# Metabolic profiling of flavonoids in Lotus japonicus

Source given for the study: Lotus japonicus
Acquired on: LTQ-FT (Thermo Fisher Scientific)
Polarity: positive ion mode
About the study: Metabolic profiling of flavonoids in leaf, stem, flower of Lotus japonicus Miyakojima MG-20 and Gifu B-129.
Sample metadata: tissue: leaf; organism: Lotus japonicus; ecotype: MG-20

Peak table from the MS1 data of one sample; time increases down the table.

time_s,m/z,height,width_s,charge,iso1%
1849,722.3121,3.3e4,8,-,-
1849,559.1526,3.1e4,8,-,-
1849,767.1997,2.8e4,8,-,-
1849,372.1194,2.7e4,9,-,-
1849,378.0310,2.5e4,50,-,-
1849,465.0613,2.3e4,10,-,-
1849,611.2906,2.2e4,146,-,-
1849,727.1793,2.1e4,7,-,-
1849,453.0711,1.9e4,11,-,-
1849,986.4903,1.9e4,11,2,108
1849,398.2039,1.9e4,8,-,-
1849,769.1964,1.7e4,6,-,-
1850,1101.3358,2.2e4,7,-,-
1851,865.2436,4.3e4,7,1,41
1852,609.2692,2.0e4,87,1,38
1853,757.2232,2.7e4,7,1,37
1853,763.3408,4.0e4,7,1,37
1853,390.1559,3.0e4,7,2,41
1853,758.3852,2.4e4,5,-,-
1853,741.3584,2.0e4,7,-,-
1853,584.2622,1.8e4,7,-,-
1855,1118.7312,2.3e4,66,-,-
1855,497.1384,2.0e4,18,-,-
1855,879.2229,1.9e4,7,-,-
1855,857.2409,8.5e4,8,1,41
1855,272.1925,5.3e4,14,-,-
1856,411.2008,9.7e4,20,1,21
1856,799.4143,5.5e4,7,1,39
1856,794.4588,3.9e4,7,1,37
1856,777.4320,3.6e4,6,1,44
1856,602.2990,2.6e4,7,2,65
1857,408.1924,4.9e4,7,2,40
1858,250.2104,5.6e4,45,-,-
1859,363.6064,7.4e4,7,2,30
1859,363.6088,5.1e4,8,2,43
1859,363.6028,2.8e4,8,2,23
1859,589.1728,1.7e4,7,2,58
1860,272.1925,5.8e4,9,-,-
1860,577.1893,4.0e4,8,2,46
1860,424.1097,3.3e4,8,2,43
1860,305.1583,2.8e4,44,-,-
1860,415.5797,1.9e4,7,-,-
1861,496.9464,2.2e4,7,3,64
1861,746.1863,2.1e4,7,2,69
1861,300.2029,1.8e4,20,-,-
1862,252.2180,1.0e5,17,-,-
1862,294.2617,2.4e4,25,-,-
1863,378.0310,2.3e4,60,1,22
1863,322.2965,1.9e4,108,1,20
1865,284.2079,3.9e4,21,1,17
1867,328.2343,3.4e4,39,1,21
1867,389.2187,8.2e4,9,1,20
1867,272.1924,4.9e4,7,-,-
1870,357.1195,6.1e4,10,1,15
1871,295.2684,9.8e4,18,-,-
1871,284.2079,4.1e4,7,-,-
1871,328.2343,3.6e4,11,-,-
1872,609.1480,6.9e4,9,1,30
1875,741.2275,3.5e4,8,1,40
1879,284.2079,4.8e4,9,1,15
1881,757.2221,3.5e4,10,1,31
1884,611.1636,4.0e4,9,1,32
1884,300.2029,1.9e4,17,-,-
1885,284.2079,4.0e4,8,-,-
1885,451.1255,3.1e4,11,1,30
1885,924.2823,1.9e4,7,-,-
1886,865.2424,5.6e4,9,1,40
1886,363.1564,4.0e4,5,1,25
1887,340.1616,1.9e4,11,-,-
1887,345.1171,1.8e4,11,-,-
1890,363.1567,5.0e4,6,1,20
1890,886.2665,2.5e4,10,1,46
1890,345.1460,2.3e4,9,-,-
1890,521.2155,1.7e4,7,-,-
1891,601.1558,2.8e4,7,1,31
1891,376.0340,2.5e4,17,1,19
1891,609.2688,1.5e4,11,-,-
1892,250.2104,4.4e4,18,-,-
1893,295.2684,8.3e4,17,-,-
1893,378.1199,5.7e4,10,1,25
1893,863.2265,3.5e4,18,1,44
1893,303.0330,2.0e4,15,-,-
1893,253.2216,1.9e4,6,-,-
1894,557.2005,6.3e4,10,1,27
1894,272.1924,5.3e4,6,-,-
1894,562.1558,4.5e4,10,1,31
1894,284.2079,4.0e4,11,-,-
1894,540.1737,3.5e4,10,1,29
1894,789.3066,1.7e4,8,-,-
1898,250.2103,4.5e4,7,-,-
1899,573.2319,2.4e4,8,-,-
1901,727.2118,4.3e4,7,1,37
1901,609.2687,1.6e4,9,-,-
1902,272.1924,5.5e4,13,-,-
1902,841.2445,5.4e4,21,1,46
1902,345.1170,2.2e4,11,-,-
1902,340.1616,2.1e4,11,-,-
1905,267.2370,3.1e4,13,-,-
1905,633.1459,2.4e4,9,1,34
1905,499.2408,1.7e4,8,-,-
1906,250.2103,4.7e4,9,-,-
1907,434.2760,8.3e4,9,2,44
1907,344.2293,2.3e4,104,-,-
1909,757.2719,1.8e4,10,-,-
1910,328.2343,3.4e4,35,-,-
1911,294.2611,2.5e4,20,-,-
1911,752.3164,1.9e4,9,-,-
1912,295.2684,7.8e4,11,-,-
1914,821.2157,4.8e4,9,1,43
1914,284.2079,4.0e4,14,-,-
1914,305.1583,2.4e4,27,-,-
1914,415.1253,1.7e4,11,-,-
1915,261.1319,2.7e4,41,-,-
1916,419.2518,3.0e4,8,-,-
1916,250.2104,4.6e4,13,-,-
1917,548.3667,3.0e4,9,1,24
1918,520.3352,5.8e4,9,1,24
1918,272.1924,5.4e4,10,1,10
1918,284.2079,4.1e4,6,1,16
1918,525.2906,2.9e4,9,-,-
1921,557.2005,4.6e4,9,1,21
1921,378.1200,4.6e4,9,1,20
1922,295.2684,8.2e4,9,-,-
1922,562.1558,4.0e4,8,1,21
1922,475.2196,2.8e4,7,1,19
1922,540.1737,2.1e4,11,-,-
1924,272.1924,6.2e4,11,-,-
1925,271.1854,2.0e4,43,-,-
1925,842.2393,1.5e4,6,-,-
1927,779.2047,2.1e4,9,1,38
1928,443.2995,1.7e4,9,-,-
1930,261.1319,2.8e4,8,-,-
1930,376.0340,2.5e4,26,-,-
1931,609.2690,1.6e4,44,-,-
1931,322.2965,1.6e4,59,-,-
1932,294.2601,2.1e4,3,-,-
1933,284.2079,4.3e4,44,-,-
1933,267.2370,3.2e4,54,-,-
1935,363.1566,5.7e4,8,1,18
1937,250.2104,4.2e4,7,-,-
1938,294.2614,2.1e4,4,-,-
1938,271.1853,2.0e4,8,-,-
1938,1087.2970,1.5e4,8,1,63
1940,1065.3146,6.9e4,8,1,46
1940,1035.3040,2.9e4,10,1,51
1942,376.0339,2.4e4,17,-,-
1942,378.0308,2.2e4,39,-,-
1943,252.2179,9.9e4,6,-,-
1944,470.3592,3.6e4,195,-,-
1944,540.9494,2.3e4,10,-,-
1949,250.2104,4.2e4,10,-,-
1950,261.1319,2.7e4,25,1,14
1952,252.2179,9.8e4,28,-,-
1952,271.1855,2.2e4,24,-,-
1952,294.2611,2.3e4,25,-,-
1952,843.2600,1.5e4,9,-,-
1954,272.1924,6.0e4,26,-,-
1954,607.2052,3.6e4,9,1,30
1954,642.2425,1.7e4,10,-,-
1960,1124.6894,8.0e4,230,-,-
1960,811.9237,2.3e4,96,-,-
1961,261.1319,2.5e4,5,-,-
1962,922.2670,2.9e4,8,1,38
1963,623.2002,3.7e4,10,1,27
1963,1125.6926,2.9e4,230,-,-
1963,393.1771,1.5e4,10,-,-
1965,857.2761,2.9e4,16,1,40
1965,658.2375,1.7e4,10,-,-
1965,593.1893,1.6e4,9,1,31
1966,305.1582,2.5e4,7,-,-
1966,261.1319,2.4e4,5,-,-
1968,540.6149,3.1e4,118,-,-
1968,271.1854,2.1e4,11,-,-
1970,250.2103,4.4e4,9,-,-
1970,261.1319,2.3e4,8,-,-
1970,357.1194,2.1e4,10,-,-
1970,609.2686,1.6e4,7,-,-
1971,267.2378,2.6e4,4,-,-
1972,328.2344,3.0e4,36,-,-
1972,305.1583,2.2e4,6,-,-
1973,914.2624,2.0e4,8,1,39
1974,284.2079,3.7e4,7,-,-
1975,757.2240,1.8e4,20,1,41
1976,492.1738,3.1e4,8,-,-
1976,376.0340,2.6e4,27,-,-
1976,497.1291,2.2e4,8,-,-
1976,390.1413,2.1e4,7,-,-
1977,373.1147,4.9e4,8,1,17
1977,553.0563,2.5e4,7,-,-
1977,378.0310,2.5e4,19,-,-
1977,911.2495,2.0e4,6,-,-
1977,555.0533,1.6e4,10,-,-
1978,596.1573,4.4e4,3,-,-
1978,1061.2858,4.1e4,7,1,44
1978,889.2685,2.7e4,6,-,-
1978,539.1265,2.6e4,8,-,-
1978,1056.3296,2.0e4,6,-,-
1978,906.2964,1.9e4,6,-,-
1978,427.1258,1.5e4,9,-,-
1979,836.2106,2.2e4,9,2,82
1980,697.2028,2.7e4,8,-,-
1980,1039.3043,1.6e4,9,-,-
1981,284.2080,4.4e4,7,-,-
1981,372.2609,1.8e4,76,-,-
1981,252.2181,9.9e4,19,-,-
1981,297.5822,8.2e4,12,1,19
1981,250.2105,5.4e4,21,-,-
1981,595.1892,4.6e4,10,-,-
1981,596.1442,2.4e4,9,1,18
1981,617.1369,2.2e4,5,1,38
1982,564.3627,3.9e4,8,-,-
1983,300.2031,2.5e4,18,-,-
1983,378.0315,2.3e4,7,-,-
1983,628.1247,1.7e4,14,-,-
1984,626.1270,5.6e4,14,2,60
1984,640.2284,3.6e4,13,-,-
1984,592.3944,1.6e4,6,-,-
1985,358.0884,5.5e4,11,-,-
1985,284.2080,4.0e4,12,-,-
1985,298.0841,3.1e4,11,2,52
1985,674.1357,2.1e4,9,-,-
1986,911.2274,7.3e4,12,2,82
1986,919.2140,2.1e4,13,2,103
1987,614.1437,1.0e5,14,2,59
1987,622.1297,4.2e4,14,2,50
1987,923.2106,3.2e4,12,2,91
1988,344.2294,2.6e4,274,-,-
1988,359.1719,1.9e4,11,-,-
1988,639.1348,1.7e4,18,-,-
1989,703.0897,1.8e4,18,-,-
1990,358.0882,6.0e4,8,2,39
1990,267.2371,3.0e4,11,-,-
1990,376.0341,2.8e4,36,-,-
1990,642.2429,1.6e4,8,-,-
1991,607.2058,3.3e4,9,1,29
1991,261.1320,3.2e4,21,-,-
1991,378.0310,2.3e4,41,1,22
1991,349.5582,2.2e4,19,-,-
1993,295.2684,7.0e4,32,-,-
1993,347.1691,2.7e4,5,-,-
1995,342.2137,2.0e4,9,-,-
1996,347.1691,3.4e4,6,-,-
1996,623.2003,2.0e4,11,1,33
1996,611.2907,1.6e4,40,-,-
1997,786.2859,5.3e4,8,1,31
1997,284.2079,3.9e4,6,-,-
1997,791.2411,3.3e4,9,1,36
1997,305.1582,2.4e4,27,-,-
1998,252.0876,2.8e4,10,-,-
1998,287.0708,2.7e4,13,-,-
1999,250.2104,4.4e4,7,-,-
2000,272.1924,6.1e4,6,-,-
2000,665.1747,4.8e4,7,1,32
2004,328.2343,2.7e4,19,-,-
2004,410.1285,1.7e4,7,-,-
2006,250.2103,4.8e4,9,-,-
2009,271.1854,2.2e4,18,-,-
2011,272.1924,6.7e4,23,-,-
2011,540.6149,2.6e4,40,3,77
2014,1125.6926,2.9e4,35,-,-
2015,638.2698,1.6e4,10,-,-
2015,1118.7307,1.5e4,38,1,65
2016,284.2079,3.6e4,8,-,-
2019,418.1725,3.1e4,8,-,-
2020,423.1280,3.4e4,10,1,24
2023,271.1855,2.9e4,15,-,-
2024,505.3636,6.2e4,38,1,27
2025,261.1319,3.4e4,28,-,-
2025,376.0341,2.8e4,10,-,-
2025,305.1584,2.7e4,13,-,-
2025,622.6313,2.5e4,16,-,-
2025,370.0718,1.6e4,13,-,-
2025,358.0883,5.6e4,9,-,-
2025,284.2080,3.8e4,14,-,-
2025,703.0899,2.5e4,7,-,-
2026,626.6286,2.8e4,17,2,107
2028,911.2276,7.5e4,15,2,103
2028,924.2121,1.6e4,5,2,100
2028,252.2181,1.0e5,19,1,16
2028,595.1940,3.2e4,15,1,45
2029,912.2307,4.0e4,15,-,-
2029,376.0342,2.9e4,76,-,-
2029,378.0314,2.6e4,8,-,-
2029,1192.3482,2.3e4,12,-,-
2029,912.7325,1.8e4,13,-,-
2029,256.1766,1.8e4,23,-,-
2030,298.0841,3.1e4,13,2,62
2030,640.2282,3.1e4,14,-,-
2031,250.2105,5.5e4,23,-,-
2031,478.9892,2.6e4,15,-,-
2031,757.2252,1.9e4,7,-,-
2033,297.5821,8.4e4,14,-,-
2033,816.9914,2.2e4,12,-,-
2033,814.9954,1.9e4,14,-,-
2033,919.2141,1.9e4,14,2,127
2034,596.1440,2.1e4,8,-,-
2034,923.2098,2.0e4,10,-,-
2034,672.1378,1.5e4,15,-,-
2035,626.1268,5.4e4,17,-,-
2035,622.1297,4.0e4,17,-,-
2035,328.2344,2.8e4,41,-,-
2035,674.1357,2.0e4,16,-,-
2036,618.1552,9.8e4,20,1,19
2036,358.5899,2.2e4,24,-,-
2036,300.2030,2.2e4,39,-,-
2037,923.7127,1.8e4,15,-,-
2037,813.2509,5.3e4,7,1,43
2037,617.1365,1.8e4,8,1,30
2039,261.1320,3.7e4,45,-,-
2039,284.2080,3.6e4,12,-,-
2039,378.0312,2.4e4,18,-,-
2039,807.2418,2.0e4,6,2,103
2039,387.2033,3.0e4,8,-,-
2040,608.3890,2.8e4,8,1,30
2041,250.2105,4.9e4,11,-,-
2043,460.1471,4.6e4,8,-,-
2043,443.1206,3.1e4,7,-,-
2043,465.1026,2.8e4,8,-,-
2043,279.1715,1.6e4,7,-,-
2046,349.1848,1.7e4,65,-,-
2047,252.2179,9.1e4,12,-,-
2047,609.2694,1.5e4,16,-,-
2048,321.1457,4.9e4,4,-,-
2049,284.2079,3.3e4,11,-,-
2051,272.1924,6.1e4,4,1,8
2052,295.0936,9.5e4,5,-,-
2052,343.1279,1.6e4,9,-,-
2053,586.2557,2.6e4,9,-,-
2054,295.2686,6.4e4,6,1,8
2054,871.2920,1.7e4,9,-,-
2057,357.1195,4.5e4,9,-,-
2057,595.1549,2.4e4,8,1,17
2057,300.2029,2.0e4,34,-,-
2059,490.2305,2.2e4,10,-,-
2060,250.2104,4.9e4,18,-,-
2060,493.1938,3.7e4,8,1,22
2060,271.1854,2.4e4,16,-,-
2060,510.2205,1.7e4,7,-,-
2060,515.1760,1.6e4,7,-,-
2061,252.2179,8.7e4,12,-,-
2061,272.1924,6.8e4,8,-,-
2061,540.6149,2.8e4,39,-,-
2061,547.2411,1.5e4,7,-,-
2063,295.2684,7.3e4,17,1,8
2063,267.2370,3.2e4,23,-,-
2066,250.2103,5.0e4,7,-,-
2068,411.1416,8.3e4,9,1,22
2068,284.2079,3.6e4,33,-,-
2068,433.1236,2.6e4,9,-,-
2069,428.1682,3.8e4,9,1,18
2069,609.2689,1.6e4,20,-,-
2069,492.2462,2.7e4,9,-,-
2070,497.2015,1.6e4,10,-,-
2071,378.0310,2.4e4,31,-,-
2071,763.2101,2.2e4,8,1,40
2072,252.2179,9.1e4,9,-,-
2072,295.2685,7.1e4,19,-,-
2073,328.2344,2.9e4,49,-,-
2075,250.2104,4.8e4,8,-,-
2075,609.2693,1.7e4,45,1,39
2076,252.2180,8.6e4,14,-,-
2077,933.2729,8.5e4,13,1,43
2078,505.3637,6.9e4,66,1,27
2078,566.1479,3.6e4,6,-,-
2078,305.1583,2.4e4,6,-,-
2078,611.2908,1.8e4,161,-,-
2080,565.1372,4.7e4,6,1,23
2080,261.1319,3.5e4,11,-,-
2081,584.1321,6.7e4,9,2,53
2081,282.5770,3.5e4,8,2,30
2081,866.2088,3.0e4,9,2,89
2081,283.0813,3.0e4,9,-,-
2081,596.1156,2.9e4,9,2,57
2081,610.2168,1.9e4,8,-,-
2082,282.5804,8.9e4,10,2,27
2082,1151.2948,8.2e4,9,1,63
2082,343.0828,5.0e4,13,2,32
2082,1146.3403,3.4e4,9,1,70
2082,355.0662,2.6e4,11,2,37
2082,351.0690,1.9e4,11,2,43
2082,673.0783,1.9e4,12,-,-
2082,1173.4406,1.6e4,10,1,67
2082,592.1183,2.1e4,9,-,-
2082,927.8812,1.5e4,14,-,-
2085,451.1233,3.4e4,9,-,-
2085,446.1678,5.5e4,10,1,22
2086,595.1691,7.2e4,10,1,31
2086,305.1583,2.9e4,6,-,-
2088,473.2041,1.9e4,10,-,-
2092,652.4149,1.7e4,8,-,-
2093,681.1701,4.9e4,9,1,27
2094,791.2626,8.2e4,10,1,38
2094,284.2079,3.5e4,13,-,-
2094,404.1170,2.5e4,8,-,-
2094,566.2838,2.0e4,8,-,-
2095,549.2570,9.4e4,8,1,25
2095,547.1661,2.5e4,8,-,-
2095,525.1840,2.2e4,9,-,-
2095,425.0945,1.9e4,10,-,-
2095,571.2391,1.9e4,9,-,-
